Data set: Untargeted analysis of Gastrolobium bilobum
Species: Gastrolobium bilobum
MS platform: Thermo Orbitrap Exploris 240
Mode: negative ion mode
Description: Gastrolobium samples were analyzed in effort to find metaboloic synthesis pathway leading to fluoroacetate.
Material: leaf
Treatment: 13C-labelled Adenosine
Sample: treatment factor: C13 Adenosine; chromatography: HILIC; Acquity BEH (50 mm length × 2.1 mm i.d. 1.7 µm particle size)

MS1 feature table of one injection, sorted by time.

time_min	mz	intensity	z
0.17	353.2014	1.5e5	-
0.17	339.2000	1.3e5	-
0.17	216.0877	1.3e5	-
0.17	211.1339	1.3e5	-
0.17	425.3063	1.2e5	-
0.17	530.0858	1.2e5	-
0.17	115.9207	1.2e5	-
0.17	291.1999	1.2e5	-
0.17	596.3342	1.2e5	-
0.17	338.1612	1.2e5	-
0.17	239.9031	1.1e5	-
0.17	57.9757	1.0e5	-
0.17	80.9168	1.0e5	-
0.17	355.1586	1.0e5	-
0.17	317.1398	9.0e4	-
0.17	289.1810	8.8e4	-
0.17	372.2051	8.7e4	-
0.17	219.9500	8.4e4	-
0.17	437.2564	6.6e4	-
0.17	401.1574	6.4e4	-
0.17	290.1974	6.1e4	-
0.17	423.3111	5.6e4	-
0.17	114.9341	5.0e4	-
0.17	536.9871	6.3e5	1
0.17	534.9892	3.7e5	-
0.17	371.2015	2.0e5	-
0.17	393.1966	1.8e5	-
0.17	317.2122	1.6e5	1
0.17	410.2910	1.6e5	-
0.17	294.1348	1.5e5	-
0.17	403.3068	1.4e5	-
0.17	528.0877	1.4e5	-
0.17	503.0663	1.3e5	-
0.17	60.7801	1.2e5	-
0.17	483.2466	1.2e5	-
0.17	303.1603	1.2e5	-
0.17	82.9719	1.1e5	-
0.17	440.2237	1.1e5	-
0.17	194.0822	1.1e5	-
0.17	171.0663	1.0e5	-
0.17	165.0192	1.0e5	-
0.17	606.3400	9.9e4	-
0.17	66.0098	9.1e4	-
0.17	78.9189	9.0e4	-
0.17	341.1794	8.1e4	-
0.17	521.3851	7.7e4	-
0.17	261.0979	7.2e4	-
0.17	395.2072	7.0e4	-
0.17	305.2156	6.5e4	-
0.17	359.1714	6.2e4	-
0.17	417.1312	5.8e4	-
0.17	409.2229	5.5e4	-
0.17	323.1502	5.3e4	-
0.17	199.0069	4.9e4	-
0.17	277.1445	5.4e5	1
0.17	443.3131	4.8e5	1
0.17	395.2915	3.0e5	1
0.17	564.0062	2.8e5	1
0.17	355.1762	2.6e5	-
0.17	398.3275	2.6e5	-
0.17	377.1972	2.4e5	-
0.17	280.1192	2.3e5	-
0.17	393.2775	1.7e5	-
0.17	446.2219	1.6e5	-
0.17	683.2620	1.6e5	1
0.17	277.1844	1.4e5	-
0.17	297.2435	1.2e5	-
0.17	419.2033	1.2e5	-
0.17	507.2650	1.1e5	-
0.17	400.2627	1.1e5	-
0.17	271.0824	9.9e4	-
0.17	537.2943	9.9e4	1
0.17	273.0980	9.1e4	-
0.17	540.9825	8.9e4	-
0.17	203.9367	8.6e4	-
0.17	441.3000	6.9e4	-
0.17	221.0819	6.3e4	-
0.17	339.2540	5.8e4	-
0.17	396.3112	5.7e4	-
0.17	185.9474	5.4e4	-
0.18	312.9783	5.2e5	1
0.18	397.3075	4.7e5	1
0.18	433.2842	3.7e5	1
0.18	430.3176	2.6e5	-
0.18	413.3019	1.9e5	1
0.18	685.2602	1.9e5	1
0.18	315.1385	1.6e5	-
0.18	457.2642	1.5e5	-
0.18	309.2073	1.1e5	-
0.18	386.2826	9.8e4	-
0.18	280.1555	9.3e4	-
0.18	308.1502	8.2e4	-
0.18	397.2053	7.7e4	-
0.18	543.3006	6.5e4	-
0.18	177.0918	6.3e4	-
0.18	337.2135	6.1e4	-
0.18	251.1289	5.2e4	-
0.18	211.0976	6.5e5	1
0.18	427.2817	2.2e5	-
0.18	353.1607	1.6e5	-
0.18	432.2716	1.5e5	-
0.18	152.0353	1.4e5	-
0.18	562.0082	1.3e5	-
0.18	439.3065	1.2e5	-
0.18	323.2229	8.4e4	-
0.18	376.2625	8.1e4	-
0.18	313.1656	7.3e4	-
0.18	341.2334	6.2e4	-
0.18	275.1653	6.1e4	-
0.18	297.1706	5.8e4	-
0.18	179.0462	5.5e4	-
0.18	299.2592	6.4e5	1
0.18	428.3017	3.3e5	-
0.18	395.1759	2.9e5	-
0.18	384.2150	2.5e5	-
0.18	311.2228	2.3e5	1
0.18	293.1507	2.0e5	-
0.18	325.1660	1.8e5	-
0.18	458.2872	1.6e5	-
0.18	418.2733	1.6e5	1
0.18	188.9418	9.1e4	-
0.18	387.2864	8.5e4	-
0.18	297.2070	8.0e4	-
0.18	167.8367	8.0e4	-
0.18	227.0537	7.0e4	-
0.18	455.2634	6.8e4	-
0.18	267.1238	6.3e4	-
0.18	453.3583	5.8e4	-
0.18	171.8314	5.7e4	-
0.18	416.1564	5.6e4	-
0.18	413.2042	5.3e4	-
0.18	138.0197	5.3e5	-
0.18	445.2920	4.3e5	1
0.18	412.3069	3.9e5	-
0.18	165.0306	3.2e5	-
0.18	473.2830	2.6e5	-
0.18	385.2959	2.5e5	1
0.18	311.1502	1.8e5	1
0.18	474.2834	1.8e5	-
0.18	233.9364	1.7e5	-
0.18	385.2347	1.5e5	-
0.18	404.2403	1.4e5	-
0.18	403.2814	1.4e5	-
0.18	281.1395	1.4e5	-
0.18	169.8340	1.2e5	-
0.18	341.1607	1.1e5	-
0.18	518.2590	1.0e5	-
0.18	411.3480	9.5e4	-
0.18	417.2607	8.7e4	-
0.18	231.9165	6.8e4	-
0.18	307.1552	6.5e4	-
0.18	295.1551	5.0e5	1
0.18	271.2279	2.9e5	1
0.18	501.2688	2.3e5	1
0.18	238.0722	1.9e5	-
0.18	241.1445	1.5e5	-
0.18	283.1914	1.4e5	-
0.18	220.0979	1.1e5	-
0.18	394.2197	1.1e5	-
0.18	281.1759	1.0e5	-
0.18	371.1534	9.6e4	-
0.18	401.2299	9.0e4	-
0.18	210.0772	7.6e4	-
0.18	391.2005	7.0e4	-
0.18	358.1506	6.7e4	-
0.18	267.9529	5.1e4	-
0.19	430.2269	5.0e5	1
0.19	418.2199	3.0e5	-
0.19	240.1606	2.5e5	-
0.19	403.2083	2.3e5	1
0.19	179.0098	1.1e5	-
0.19	255.1602	1.1e5	-
0.19	492.2929	9.1e4	-
0.19	401.2661	8.9e4	-
0.19	169.0507	8.6e4	-
0.19	307.0800	7.7e4	-
0.19	605.3563	6.7e4	-
0.19	256.0827	6.4e4	-
0.19	425.3273	6.1e4	-
0.19	335.2233	5.5e4	-
0.19	182.0459	5.5e4	-
0.19	476.2977	5.8e5	1
0.19	433.3283	4.1e5	1
0.19	416.3384	2.5e5	-
0.19	121.0295	2.1e5	-
0.19	446.3127	1.7e5	-
0.19	449.3237	1.5e5	-
0.19	449.2790	1.5e5	1
0.19	499.1716	1.3e5	-
0.19	325.2023	1.2e5	-
0.19	200.1041	1.2e5	-
0.19	432.3334	1.1e5	-
0.19	406.3093	1.1e5	-
0.19	434.2150	9.6e4	-
0.19	289.1211	7.5e4	-
0.19	206.0823	6.9e4	-
0.19	422.3044	6.3e4	-
0.19	283.1551	5.2e4	-
0.19	336.8588	5.1e4	-
0.19	447.3075	4.1e5	1
